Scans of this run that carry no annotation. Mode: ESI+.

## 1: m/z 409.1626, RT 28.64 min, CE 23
strong (>30%): 158.1124 308.0717 318.7929 409.1629
medium (5-30%): 58.9890 172.9365 291.9084

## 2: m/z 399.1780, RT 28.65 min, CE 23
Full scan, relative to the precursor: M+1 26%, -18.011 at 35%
strong (>30%): 399.1776
weak (<5%): 52.9665 55.0286 100.1328 118.0835 120.9886

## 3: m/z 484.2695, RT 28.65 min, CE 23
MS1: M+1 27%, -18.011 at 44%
strong (>30%): 60.0469 142.1481 171.1600 235.2511 484.2751

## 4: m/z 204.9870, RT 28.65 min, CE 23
strong (>30%): 204.9872
medium (5-30%): 73.8751 88.9783 120.0704

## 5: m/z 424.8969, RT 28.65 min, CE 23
strong (>30%): 241.1405

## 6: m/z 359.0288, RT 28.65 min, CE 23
strong (>30%): 76.0269 167.0391 174.1015

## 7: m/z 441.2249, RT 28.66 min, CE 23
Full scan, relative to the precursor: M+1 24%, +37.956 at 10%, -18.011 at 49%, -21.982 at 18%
strong (>30%): 441.2246
medium (5-30%): 261.0857 382.8181
weak (<5%): 112.9986

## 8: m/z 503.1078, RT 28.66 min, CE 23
strong (>30%): 167.0561 281.0508 299.0620 415.0365
medium (5-30%): 135.0847 168.1285 268.0121 276.0977 347.9199 359.0296 367.2893

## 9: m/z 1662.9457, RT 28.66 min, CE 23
strong (>30%): 359.1764 444.3044 451.2174 468.6936 701.7286 1131.0903

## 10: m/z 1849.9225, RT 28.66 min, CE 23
strong (>30%): 156.0158 197.4547 202.0657 218.5758 1066.7660 1257.0844 1715.5623

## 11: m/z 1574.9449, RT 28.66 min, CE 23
strong (>30%): 219.2055 260.3453 279.2493 296.5581 296.5800 758.7044

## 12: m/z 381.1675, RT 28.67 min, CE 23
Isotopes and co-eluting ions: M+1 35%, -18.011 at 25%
strong (>30%): 381.1672
medium (5-30%): 88.9786 96.6446 102.3774 159.0275 187.6004

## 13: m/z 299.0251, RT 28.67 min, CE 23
strong (>30%): 56.4139 65.5439 66.1914 89.3516 98.7122 132.5522

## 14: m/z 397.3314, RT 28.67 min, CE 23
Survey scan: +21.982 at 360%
strong (>30%): 100.0066 162.0673 186.9634 292.6995 397.3307

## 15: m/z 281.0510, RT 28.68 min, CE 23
strong (>30%): 62.9553 150.0243 159.0276 168.9899 213.1191 281.0511

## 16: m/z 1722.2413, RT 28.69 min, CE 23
strong (>30%): 191.2864 249.3358 264.7942 326.1903 346.4874 360.8460 442.0960 644.3825 957.8455 1341.4935 1491.6471

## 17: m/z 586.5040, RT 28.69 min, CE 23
strong (>30%): 73.9994 159.9341 188.0546 239.9290 246.1407 260.2227 555.3936

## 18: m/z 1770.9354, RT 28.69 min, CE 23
strong (>30%): 161.7530 169.6741 188.2007 247.4094 291.4618 293.5545 474.0925 540.7320 1468.9623 1660.0731

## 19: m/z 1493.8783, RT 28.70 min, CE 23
strong (>30%): 155.1048 199.0133 202.0655 263.8203 277.3210 586.5290 605.4819 738.6154 1033.0719

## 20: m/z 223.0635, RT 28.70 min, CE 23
strong (>30%): 223.0642
medium (5-30%): 56.6011 59.7894 69.3651 71.7719 75.6489 112.3195 120.1939 149.1253

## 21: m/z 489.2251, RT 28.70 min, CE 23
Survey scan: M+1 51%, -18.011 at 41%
strong (>30%): 489.2248
medium (5-30%): 72.0325 76.0173 87.9140 133.9613 149.9113 151.2000 183.1493 220.8998 329.0694 346.9902 400.9851

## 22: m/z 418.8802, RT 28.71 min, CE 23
strong (>30%): 52.8996 60.0887 263.2986 302.3297

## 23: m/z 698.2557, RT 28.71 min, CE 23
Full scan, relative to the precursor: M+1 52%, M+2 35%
strong (>30%): 155.0422 202.0655 239.0943 295.1033 311.8872 335.7323 369.1227 574.4970 608.9445 693.1919

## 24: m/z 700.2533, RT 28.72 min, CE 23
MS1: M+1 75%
strong (>30%): 107.9670 141.0665 179.1042 202.0657 481.8117

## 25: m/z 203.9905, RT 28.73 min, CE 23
strong (>30%): 203.9906
medium (5-30%): 49.5645 70.4768 74.3825 74.7404 100.6335 110.2086 128.3840

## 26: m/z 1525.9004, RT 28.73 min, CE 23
strong (>30%): 156.2250 171.3621 192.8480 239.4299 265.4245 388.1740 401.0249 671.9852 697.0571 1485.8712

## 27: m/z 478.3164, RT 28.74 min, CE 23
strong (>30%): 61.0218 64.4321 69.2490 83.2998 84.5715 210.2277

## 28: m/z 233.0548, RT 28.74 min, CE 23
strong (>30%): 233.0548
medium (5-30%): 91.0107 117.9160 175.1501

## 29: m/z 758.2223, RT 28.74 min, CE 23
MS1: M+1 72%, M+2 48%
strong (>30%): 281.0508 299.0618 355.0704 359.0286 415.0364 429.0884 503.1077
medium (5-30%): 149.0451 167.0556 202.0887 221.0840 225.0436 239.0947 295.1034 341.0188 758.2236
weak (<5%): 109.8574 344.9749 628.3808

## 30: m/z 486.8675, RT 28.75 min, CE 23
strong (>30%): 90.9741 92.0682 150.8567 310.3831 351.7931

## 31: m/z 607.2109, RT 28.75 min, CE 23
strong (>30%): 79.0190 80.9485 128.9119 140.8672 202.0887 402.7762 605.4420

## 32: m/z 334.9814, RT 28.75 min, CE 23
strong (>30%): 50.5044 64.4531 76.5714 100.4530 103.7759 126.4687 127.1835 170.2926 192.2096 192.8464 205.0233

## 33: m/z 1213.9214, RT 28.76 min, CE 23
strong (>30%): 139.7797 170.0630 290.2907 1135.9349

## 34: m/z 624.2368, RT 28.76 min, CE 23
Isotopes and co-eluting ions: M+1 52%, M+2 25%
strong (>30%): 67.8850 80.9709 167.1509 254.7866 255.7592 426.2110

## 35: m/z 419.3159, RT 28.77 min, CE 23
strong (>30%): 72.9959 81.9897 157.0180 158.8556 194.1277

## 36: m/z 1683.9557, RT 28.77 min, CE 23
strong (>30%): 170.3927 213.7937 214.2047 291.6371 311.7627

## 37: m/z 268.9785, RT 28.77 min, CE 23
strong (>30%): 116.7538 206.7754 208.5874

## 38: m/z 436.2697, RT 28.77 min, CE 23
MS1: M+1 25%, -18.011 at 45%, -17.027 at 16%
strong (>30%): 90.0592 114.9813 174.0697 176.9582 344.6589 352.8662

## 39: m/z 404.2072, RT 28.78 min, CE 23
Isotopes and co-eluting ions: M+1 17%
strong (>30%): 156.1839 209.9483 216.8126 339.8736

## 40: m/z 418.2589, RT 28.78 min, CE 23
strong (>30%): 52.9179 93.0070 136.9750 261.2133 264.2832 274.8625 333.3286 360.9003 366.6909 398.0179

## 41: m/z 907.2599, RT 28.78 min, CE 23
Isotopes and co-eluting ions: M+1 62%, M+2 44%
strong (>30%): 107.9669 248.9944 429.0898 504.2472 505.4793

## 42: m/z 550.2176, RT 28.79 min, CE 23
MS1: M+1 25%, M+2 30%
strong (>30%): 150.9109 158.1344 204.1620 244.7740 247.9047 322.1604 514.8024

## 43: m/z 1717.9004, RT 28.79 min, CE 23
strong (>30%): 154.2208 167.5986 187.5591 223.2723 226.9391 251.2446 361.7086 400.7582 469.3029 478.6160 743.4888 893.8350 912.5607 1435.3535 1573.8024

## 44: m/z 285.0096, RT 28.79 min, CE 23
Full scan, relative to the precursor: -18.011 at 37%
strong (>30%): 55.0409 213.8758 272.1793

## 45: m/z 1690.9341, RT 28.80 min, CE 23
strong (>30%): 191.0648 690.4222 1154.2354

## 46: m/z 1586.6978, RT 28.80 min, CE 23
strong (>30%): 226.5918 264.9270 322.6790 344.8434 394.5416 779.2885

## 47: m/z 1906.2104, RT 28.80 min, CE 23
strong (>30%): 212.1439 365.9167 462.0872 807.7892 1240.0756 1295.4001 1472.6171

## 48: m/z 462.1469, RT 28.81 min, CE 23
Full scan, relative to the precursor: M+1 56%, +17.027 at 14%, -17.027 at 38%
strong (>30%): 188.7997 190.9824 268.8929 446.9975

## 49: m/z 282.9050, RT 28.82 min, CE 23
strong (>30%): 50.2275 92.4424 97.4845 100.5299 137.8321 205.7992

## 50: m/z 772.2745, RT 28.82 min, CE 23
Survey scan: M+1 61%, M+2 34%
strong (>30%): 109.1001 178.0679 239.0945 428.2821 593.9351 653.9214

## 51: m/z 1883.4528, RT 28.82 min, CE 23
strong (>30%): 158.4011 285.8068 417.5382 469.1027 475.8446 636.4276 1412.5753 1572.5377 1686.5450

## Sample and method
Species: Homo sapiens
Instrument: Thermo Orbitrap Exploris 240
Study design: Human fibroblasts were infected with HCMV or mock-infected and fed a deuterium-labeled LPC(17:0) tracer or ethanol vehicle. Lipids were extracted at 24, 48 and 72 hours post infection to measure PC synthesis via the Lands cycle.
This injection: time: 72 hours post infection; strain: HFF-hTERT fibroblasts; treatment: mock infection; material: cultured fibroblast cells
Dataset: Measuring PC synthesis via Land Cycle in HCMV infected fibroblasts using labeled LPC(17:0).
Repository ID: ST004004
